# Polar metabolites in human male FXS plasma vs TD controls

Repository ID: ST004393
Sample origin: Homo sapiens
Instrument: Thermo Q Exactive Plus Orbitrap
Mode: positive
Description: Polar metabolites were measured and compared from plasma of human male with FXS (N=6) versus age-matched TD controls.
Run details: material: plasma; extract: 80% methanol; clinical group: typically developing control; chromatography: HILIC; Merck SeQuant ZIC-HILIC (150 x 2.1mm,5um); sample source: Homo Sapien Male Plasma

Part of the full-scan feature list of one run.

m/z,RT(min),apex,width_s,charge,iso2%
278.995,13.49,4.6e4,43,-,-
156.102,13.49,4.6e4,9,-,-
310.114,13.49,4.5e4,43,-,-
126.066,13.49,4.2e4,45,-,-
173.092,13.49,4.1e4,23,-,-
272.185,13.49,3.5e4,19,-,-
218.984,13.51,7.8e4,216,-,-
206.025,13.51,5.3e4,22,-,-
178.035,13.51,3.8e4,26,-,-
172.108,13.51,3.3e4,13,-,-
140.126,13.53,4.3e4,19,-,-
190.131,13.53,4.1e4,10,-,-
122.077,13.53,3.5e4,10,-,-
126.103,13.56,3.1e5,13,-,-
358.218,13.56,4.4e4,35,-,-
128.082,13.56,3.5e4,17,-,-
202.107,13.58,4.5e4,81,-,-
163.144,13.58,3.8e4,23,-,-
316.190,13.61,6.2e4,125,-,-
204.087,13.61,5.3e4,58,-,-
180.044,13.61,4.7e4,38,-,-
257.967,13.61,4.2e4,23,-,-
133.079,13.63,5.0e4,36,-,-
188.139,13.63,4.6e4,26,-,-
908.888,13.66,1.1e5,7,-,-
120.091,13.66,5.0e4,35,-,-
334.961,13.68,4.8e4,38,-,-
257.113,13.68,4.2e4,16,-,-
127.050,13.68,3.9e4,17,-,-
179.154,13.68,3.6e4,12,-,-
966.661,13.70,7.1e4,10,-,-
979.830,13.70,5.6e4,20,-,-
133.101,13.70,4.0e4,12,-,-
233.967,13.73,5.4e4,25,-,-
959.213,13.73,5.3e4,16,-,-
120.066,13.73,4.0e4,22,-,-
107.070,13.73,3.4e4,12,-,-
127.087,13.75,5.6e5,12,-,-
119.040,13.75,5.6e4,36,-,-
324.216,13.75,4.2e4,7,-,-
